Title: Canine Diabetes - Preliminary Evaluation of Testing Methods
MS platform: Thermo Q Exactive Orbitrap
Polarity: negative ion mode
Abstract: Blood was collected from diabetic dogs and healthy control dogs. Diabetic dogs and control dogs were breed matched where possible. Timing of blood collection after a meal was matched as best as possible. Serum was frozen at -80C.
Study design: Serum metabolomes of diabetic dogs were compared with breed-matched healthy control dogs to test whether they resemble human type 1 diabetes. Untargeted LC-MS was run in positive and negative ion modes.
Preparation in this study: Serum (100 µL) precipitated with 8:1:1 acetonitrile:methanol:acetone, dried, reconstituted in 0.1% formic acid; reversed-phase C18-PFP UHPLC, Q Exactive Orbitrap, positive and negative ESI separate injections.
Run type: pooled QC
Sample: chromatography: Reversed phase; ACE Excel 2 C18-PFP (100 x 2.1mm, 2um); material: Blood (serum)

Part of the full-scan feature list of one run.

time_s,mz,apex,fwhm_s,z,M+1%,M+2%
109,183.0157,1.8e5,6,-,-,-
109,268.0325,1.5e5,5,-,-,-
109,126.0197,9.9e4,4,-,-,-
109,301.9830,9.0e4,5,-,-,-
109,166.7996,8.6e4,2,-,-,-
109,310.9350,8.5e4,5,-,-,-
109,89.0753,1.7e5,2,-,-,-
109,236.0120,5.7e4,5,-,-,-
109,88.9012,1.2e5,1,-,-,-
109,224.9799,1.8e5,6,-,-,-
109,226.9769,6.0e4,6,-,-,-
110,292.0779,6.4e4,3,-,-,-
110,100.9879,1.2e5,3,-,-,-
110,185.9941,6.1e4,6,-,-,-
111,165.0053,1.4e5,8,-,-,-
111,255.8221,7.9e4,9,-,-,-
111,257.8191,7.3e4,10,-,-,-
112,98.9555,9.9e4,20,-,-,-
112,208.9373,2.4e5,15,-,-,-
112,118.9420,8.9e4,13,-,-,-
112,314.8967,7.0e4,11,-,-,-
112,164.9474,1.2e5,12,-,-,-
112,226.9179,6.9e4,11,-,-,-
113,88.9656,1.9e5,6,-,-,-
113,88.8991,1.1e5,2,-,-,-
113,130.0509,1.6e5,7,-,-,-
113,89.0111,1.4e5,2,-,-,-
113,197.8079,7.2e4,7,-,-,-
114,302.9968,1.4e5,4,1,14,-
114,100.9879,1.1e5,2,-,-,-
114,197.0397,2.1e5,4,-,-,-
114,111.0087,1.1e5,3,-,-,-
114,89.0750,1.4e5,3,-,-,-
114,144.9229,7.6e4,250,-,-,-
116,88.9661,2.1e5,2,-,-,-
117,89.0099,2.0e5,9,-,-,-
119,100.9879,1.4e5,8,-,-,-
119,298.9167,2.6e5,23,-,-,-
119,89.0752,2.1e5,4,-,-,-
119,221.0542,1.3e5,3,-,-,-
119,88.9017,1.0e5,3,-,-,-
119,171.0080,8.6e4,3,-,-,-
119,181.0367,3.1e5,4,-,-,-
119,271.0317,8.1e4,3,-,-,-
120,136.0282,6.1e4,3,-,-,-
120,88.8988,1.8e5,4,-,-,-
120,203.0186,1.4e5,4,-,-,-
120,137.0468,1.0e5,4,-,-,-
122,117.0192,3.9e5,4,1,5,-
122,161.0091,1.9e5,4,1,4,-
122,115.0036,5.7e4,4,-,-,-
123,89.0751,1.5e5,1,-,-,-
123,88.8991,1.1e5,2,-,-,-
123,89.0767,8.2e4,4,-,-,-
124,129.0195,7.5e4,4,-,-,-
124,100.9879,1.3e5,4,-,-,-
125,178.8840,8.2e4,243,-,-,-
125,88.9006,7.2e4,4,-,-,-
126,89.0760,9.1e4,1,-,-,-
127,147.0298,1.1e5,3,-,-,-
127,160.9987,6.0e4,3,-,-,-
127,232.9977,2.5e5,4,1,9,-
127,215.0173,1.4e5,3,-,-,-
127,276.9877,7.7e4,3,-,-,-
127,202.9648,5.5e4,2,-,-,-
128,183.9998,1.6e5,3,-,-,-
129,88.9655,2.3e5,7,-,-,-
129,88.8994,8.4e4,2,-,-,-
130,100.9879,1.4e5,12,-,-,-
131,188.0564,6.8e4,4,-,-,-
131,202.9695,6.1e4,10,-,-,-
132,147.0663,6.1e4,3,-,-,-
133,133.0507,8.0e4,3,-,-,-
133,198.0384,5.9e4,3,-,-,-
133,260.0451,1.1e5,4,-,-,-
133,276.0173,1.1e5,4,-,-,-
135,88.8990,1.6e5,2,-,-,-
135,103.0146,9.3e4,11,-,-,-
135,89.0751,1.9e5,3,-,-,-
135,88.9016,8.9e4,2,-,-,-
136,188.0022,9.3e4,4,-,-,-
136,164.8360,9.2e4,22,-,-,-
136,99.0085,6.1e4,5,-,-,-
137,121.0329,2.1e5,3,-,-,-
137,206.9885,5.7e4,4,-,-,-
137,139.0011,5.9e4,3,-,-,-
137,228.9963,1.7e5,4,-,-,-
137,185.0067,1.6e5,4,-,-,-
137,73.0289,1.4e5,4,-,-,-
137,174.9773,6.3e4,3,-,-,-
139,276.9877,1.4e5,4,-,-,-
139,89.0756,1.1e5,1,-,-,-
139,143.0324,8.1e4,4,-,-,-
139,88.9010,7.3e4,4,-,-,-
139,232.9978,3.5e5,4,1,7,-
139,229.0691,1.5e5,2,-,-,-
139,160.9986,1.4e5,4,-,-,-
139,101.0243,1.2e5,4,-,-,-
139,215.0732,7.1e4,3,-,-,-
139,215.0173,2.9e5,4,1,7,7
139,147.0299,2.3e5,4,1,8,-
139,320.9773,7.2e4,4,-,-,-
139,222.9912,6.9e4,7,-,-,-
139,239.0150,5.7e4,4,-,-,-
140,92.0067,1.6e5,24,-,-,-
140,202.9647,6.9e4,2,-,-,-
140,291.0398,6.0e4,2,-,-,-
140,300.9852,6.8e4,4,-,-,-
141,88.9651,2.0e5,6,-,-,-
142,89.0749,1.1e5,2,-,-,-
143,89.0097,2.1e5,17,-,-,-
143,88.8991,9.9e4,2,-,-,-
143,88.9011,8.1e4,2,-,-,-
143,89.0766,7.3e4,3,-,-,-
144,232.9027,2.8e5,252,-,-,-
146,241.0214,1.1e5,4,-,-,-
149,89.0750,1.1e5,1,-,-,-
149,88.8987,9.1e4,1,-,-,-
149,160.9179,6.0e4,219,-,-,-
150,89.0759,1.2e5,1,-,-,-
150,89.0097,2.2e5,7,-,-,-
150,88.9008,9.3e4,2,-,-,-
151,160.8420,3.0e5,9,-,-,-
151,162.8391,2.6e5,10,-,-,-
151,276.0173,1.7e5,5,-,-,-
151,260.0450,1.5e5,5,1,13,-
151,221.9406,1.5e5,9,-,-,-
151,174.0771,8.6e4,4,-,-,-
151,130.0873,1.2e5,4,-,-,-
151,344.8798,6.2e4,232,-,-,-
152,146.9466,1.5e5,325,-,-,-
152,100.9879,1.5e5,19,-,-,-
152,198.0746,6.6e4,4,-,-,-
152,88.9652,2.3e5,14,-,-,-
152,284.0253,5.7e4,4,-,-,-
152,97.0039,5.6e4,5,-,-,-
153,117.0191,8.7e4,5,-,-,-
154,89.0752,1.3e5,1,-,-,-
154,88.9004,1.1e5,2,-,-,-
155,89.0099,2.2e5,8,-,-,-
155,188.0022,1.0e5,8,-,-,-
157,89.0763,8.3e4,1,-,-,-
157,155.0826,9.3e4,4,-,-,-
157,128.0718,8.6e4,4,-,-,-
159,88.8992,8.8e4,2,-,-,-
160,89.0237,4.0e5,70,-,-,-
160,100.9879,1.4e5,2,-,-,-
161,322.8978,1.9e5,243,-,-,-
162,198.9363,1.7e5,297,-,-,-
163,173.0090,1.1e5,9,1,6,-
163,92.0066,1.6e5,27,-,-,-
163,88.8990,1.2e5,2,-,-,-
164,89.0751,1.4e5,4,-,-,-
165,88.9014,9.5e4,2,-,-,-
166,89.0770,6.7e4,2,-,-,-
167,334.0609,6.7e4,4,-,-,-
168,281.0357,1.0e5,4,-,-,-
168,279.0388,3.0e5,4,-,-,-
170,202.9414,2.5e5,283,-,-,-
171,167.0461,2.1e5,5,-,-,-
171,89.0750,1.2e5,2,-,-,-
171,88.8989,8.9e4,2,-,-,-
173,188.9129,2.5e5,265,-,-,-
173,92.0066,1.4e5,1,-,-,-
173,89.0752,1.2e5,1,-,-,-
174,89.0109,1.7e5,2,-,-,-
174,137.0356,6.4e4,5,-,-,-
174,160.0436,5.5e4,3,-,-,-
176,89.0752,1.4e5,1,-,-,-
176,89.0763,1.5e5,1,-,-,-
176,88.9014,1.0e5,2,-,-,-
177,92.0067,1.6e5,55,-,-,-
177,88.8989,1.3e5,3,-,-,-
178,222.9471,9.6e4,257,-,-,-
179,208.9468,6.3e4,256,-,-,-
180,89.0749,1.3e5,2,-,-,-
180,88.8992,1.2e5,1,-,-,-
180,89.0096,2.3e5,14,-,-,-
180,89.0767,9.9e4,1,-,-,-
180,88.9012,9.5e4,1,-,-,-
184,89.0750,1.2e5,2,-,-,-
184,178.9577,9.2e4,287,-,-,-
184,88.8993,1.2e5,2,-,-,-
186,161.0456,1.3e5,17,-,-,-
186,151.0261,1.9e5,4,-,-,-
186,172.9405,2.8e5,302,1,6,-
187,89.0750,1.6e5,2,-,-,-
187,88.8988,1.1e5,2,-,-,-
187,88.9010,1.2e5,2,-,-,-
187,115.0401,1.0e5,14,-,-,-
189,89.0766,6.8e4,2,-,-,-
190,88.9653,2.3e5,29,-,-,-
190,88.8990,1.3e5,1,-,-,-
191,287.0268,2.5e5,4,1,9,-
191,309.0088,8.4e4,4,1,7,-
191,166.0131,5.6e4,4,-,-,-
192,89.0766,8.8e4,2,-,-,-
194,89.0764,1.1e5,1,-,-,-
195,89.0097,2.2e5,15,-,-,-
195,88.9652,2.3e5,7,-,-,-
196,88.8990,1.3e5,2,-,-,-
197,89.0750,1.6e5,3,-,-,-
200,88.9018,6.5e4,3,-,-,-
201,88.8996,1.5e5,6,-,-,-
202,242.0669,1.5e5,4,-,-,-
202,266.9449,6.8e4,6,-,-,-
203,132.9950,1.6e5,6,-,-,-
203,89.0768,1.1e5,3,-,-,-
203,354.0143,6.7e4,5,1,14,-
203,89.0100,2.3e5,13,-,-,-
203,186.0866,7.3e4,4,-,-,-
203,249.0576,6.4e4,5,-,-,-
203,325.9970,6.2e4,5,-,-,-
203,100.9879,2.0e5,57,-,-,-
203,383.1223,1.9e5,3,1,24,-
203,310.0245,1.6e5,5,-,-,-
203,316.0414,8.7e4,5,1,10,-
203,238.0251,8.2e4,4,-,-,-
203,97.0038,6.2e4,6,-,-,-
203,210.9722,1.0e5,5,-,-,-
203,292.0439,5.6e4,5,-,-,-
204,88.9652,2.3e5,3,-,-,-
204,121.0296,9.0e4,21,-,-,-
206,89.0756,9.3e4,1,-,-,-
207,88.8990,1.1e5,1,-,-,-
208,89.0765,9.9e4,2,-,-,-
208,88.9008,9.3e4,1,-,-,-
209,146.9612,3.2e5,348,-,-,-
210,150.9628,1.1e5,266,-,-,-
211,89.0751,1.8e5,2,-,-,-
212,88.9010,1.2e5,3,-,-,-
214,89.0746,1.3e5,2,-,-,-
214,88.8994,1.3e5,1,-,-,-
217,89.0748,1.3e5,2,-,-,-
217,88.8993,1.3e5,2,-,-,-
217,89.0766,8.4e4,2,-,-,-
218,191.0562,1.4e5,5,-,-,-
219,115.0401,1.2e5,5,-,-,-
219,89.0115,1.2e5,2,-,-,-
220,89.0748,1.3e5,2,-,-,-
221,88.8991,1.3e5,1,-,-,-
221,129.0194,1.2e5,7,-,-,-
221,89.0764,8.8e4,1,-,-,-
224,88.8986,1.0e5,2,-,-,-
225,89.0751,1.6e5,1,-,-,-
225,88.9006,1.2e5,2,-,-,-
225,89.0768,5.6e4,2,-,-,-
225,145.0506,1.3e5,11,1,6,-
228,88.8987,1.1e5,1,-,-,-
228,89.0752,1.2e5,2,-,-,-
229,92.0066,1.4e5,1,-,-,-
229,88.9010,8.0e4,3,-,-,-
229,89.0096,2.3e5,18,-,-,-
229,89.0768,6.3e4,1,-,-,-
235,208.9169,7.8e4,156,-,-,-
236,89.0771,7.9e4,3,-,-,-
237,88.8990,1.6e5,2,-,-,-
238,88.9653,2.3e5,11,-,-,-
238,89.0752,2.0e5,2,-,-,-
238,92.0067,1.6e5,14,-,-,-
238,88.9012,1.2e5,1,-,-,-
243,117.0557,4.1e5,5,1,6,-
243,89.0751,1.0e5,2,-,-,-
244,290.9482,5.5e4,58,-,-,-
245,88.9007,8.2e4,2,-,-,-
245,100.9879,1.5e5,32,-,-,-
248,89.0099,2.2e5,7,-,-,-
249,186.9648,2.5e5,251,-,-,-
250,89.0750,1.6e5,1,-,-,-
250,240.9278,1.5e5,330,-,-,-
250,88.9015,7.1e4,2,-,-,-
251,312.9425,3.3e5,268,-,-,-
251,88.8992,1.1e5,2,-,-,-
252,88.9656,2.3e5,8,-,-,-
252,260.0233,2.1e5,7,1,11,-
253,88.8995,1.3e5,2,-,-,-
254,89.0749,1.3e5,4,-,-,-
255,84.9903,1.8e5,281,-,-,-
256,92.0067,1.8e5,16,-,-,-
258,88.8990,1.4e5,2,-,-,-
258,89.0748,1.2e5,1,-,-,-
258,89.0766,1.2e5,2,-,-,-
258,88.9008,1.1e5,2,-,-,-
260,240.9105,9.4e4,239,1,8,-
260,100.9879,1.5e5,13,-,-,-
261,88.9653,2.3e5,3,-,-,-
264,89.0748,1.9e5,2,-,-,-
264,88.8992,1.8e5,2,-,-,-
264,88.9010,1.7e5,1,-,-,-
264,89.0766,1.5e5,1,-,-,-
265,89.0096,2.4e5,12,-,-,-
266,88.9660,2.2e5,2,-,-,-
266,196.9206,9.9e4,211,-,-,-
267,88.8993,1.3e5,2,-,-,-
268,89.0748,1.6e5,1,-,-,-
269,100.9879,1.5e5,7,-,-,-
269,92.0067,1.7e5,20,-,-,-
272,88.9007,7.5e4,2,-,-,-
272,88.9652,2.3e5,8,-,-,-
272,88.8989,1.0e5,2,-,-,-
273,128.9805,1.1e5,258,-,-,-
278,89.0750,1.7e5,2,-,-,-
278,88.8993,1.6e5,2,-,-,-
278,88.9015,6.7e4,2,-,-,-
278,89.0771,6.9e4,2,-,-,-
279,88.9666,1.8e5,2,-,-,-
280,89.0749,1.0e5,4,-,-,-
280,88.8993,1.1e5,1,-,-,-
280,89.0766,7.1e4,2,-,-,-
280,88.9011,6.9e4,2,-,-,-
281,246.9704,6.4e4,216,-,-,-
281,89.0097,2.5e5,14,-,-,-
281,92.0067,1.6e5,7,-,-,-
282,88.8994,1.0e5,1,-,-,-
283,418.9029,2.3e5,258,-,-,-
283,232.9745,2.0e5,191,-,-,-
283,256.9551,6.4e4,149,-,-,-
284,89.0754,1.3e5,2,-,-,-
284,164.8360,7.2e4,13,-,-,-
284,162.8391,2.0e5,15,-,-,-
284,88.9010,7.2e4,2,-,-,-
284,222.9358,1.0e5,236,-,-,-
285,100.9879,1.6e5,35,-,-,-
285,204.9796,1.4e5,134,-,-,-
285,382.0990,1.8e5,7,-,-,-
286,88.9009,5.8e4,3,-,-,-
286,160.8420,2.2e5,14,-,-,-
287,89.0746,1.2e5,1,-,-,-
287,88.8994,1.2e5,1,-,-,-
289,89.0750,1.5e5,1,-,-,-
290,88.9016,7.6e4,1,-,-,-
291,89.0750,1.5e5,2,-,-,-
291,88.8994,1.6e5,1,-,-,-
291,92.0067,1.6e5,5,-,-,-
291,89.0771,6.5e4,1,-,-,-
293,88.9653,2.4e5,9,-,-,-
294,134.9937,3.0e5,287,-,-,-
294,117.0558,7.3e4,6,-,-,-
294,278.9799,7.2e4,188,-,-,-
295,88.8991,1.4e5,2,-,-,-
295,197.0566,5.8e4,6,-,-,-
296,89.0098,2.4e5,20,-,-,-
296,307.9290,1.0e5,246,-,-,-
297,89.0751,1.8e5,2,-,-,-
297,268.9526,6.7e4,243,-,-,-
298,89.0768,7.3e4,3,-,-,-
299,172.9702,6.2e4,251,-,-,-
299,92.0067,1.6e5,9,-,-,-
301,92.0066,1.4e5,1,-,-,-
301,92.0067,1.6e5,5,-,-,-
304,88.8989,1.2e5,1,-,-,-
304,88.9655,2.2e5,4,-,-,-
304,89.0752,1.8e5,2,-,-,-
305,88.9009,1.0e5,2,-,-,-
306,89.0764,5.5e4,1,-,-,-
307,88.8991,1.4e5,1,-,-,-
310,89.0752,1.4e5,1,-,-,-
310,148.9440,5.8e4,313,-,-,-
311,88.9656,2.4e5,5,-,-,-
312,88.9660,2.0e5,2,-,-,-
312,216.9300,1.7e5,263,-,-,-
313,89.0749,1.8e5,2,-,-,-
313,88.8991,1.7e5,2,-,-,-
315,88.9657,2.0e5,3,-,-,-
315,92.0066,1.7e5,3,-,-,-
315,201.9686,1.7e5,269,-,-,-
315,334.9210,1.3e5,240,-,-,-
316,89.0769,9.9e4,4,-,-,-
316,92.0066,1.8e5,3,-,-,-
318,88.9656,2.2e5,3,-,-,-
318,88.9015,8.1e4,5,-,-,-
320,89.0752,1.6e5,1,-,-,-
320,228.9600,4.3e5,256,-,-,-
321,92.0067,1.5e5,3,-,-,-
325,202.9693,6.6e4,228,-,-,-
326,89.0096,2.3e5,8,-,-,-
326,88.9010,6.4e4,3,-,-,-
326,161.9866,2.5e5,12,1,20,-
327,92.0067,1.5e5,6,-,-,-
327,424.9202,7.2e4,249,-,-,-
328,224.9627,7.6e4,212,-,-,-
328,88.8994,1.3e5,2,-,-,-
328,89.0771,6.3e4,2,-,-,-
328,88.9651,2.3e5,6,-,-,-
330,182.0458,1.7e5,6,-,-,-
332,89.0113,1.3e5,1,-,-,-
332,138.9649,6.0e4,238,-,-,-
333,88.8991,1.6e5,2,-,-,-
333,89.0750,1.9e5,2,-,-,-
333,88.9010,1.3e5,7,-,-,-
333,96.9599,1.0e5,122,-,-,-
334,89.0769,9.4e4,2,-,-,-
334,284.9175,7.7e4,235,-,-,-
335,100.9879,1.7e5,50,-,-,-
336,89.0097,2.3e5,8,-,-,-
337,92.0066,1.6e5,17,-,-,-
338,89.0752,1.6e5,3,-,-,-
338,89.0770,6.5e4,1,-,-,-
343,88.8991,9.4e4,2,-,-,-
344,89.0763,6.5e4,2,-,-,-
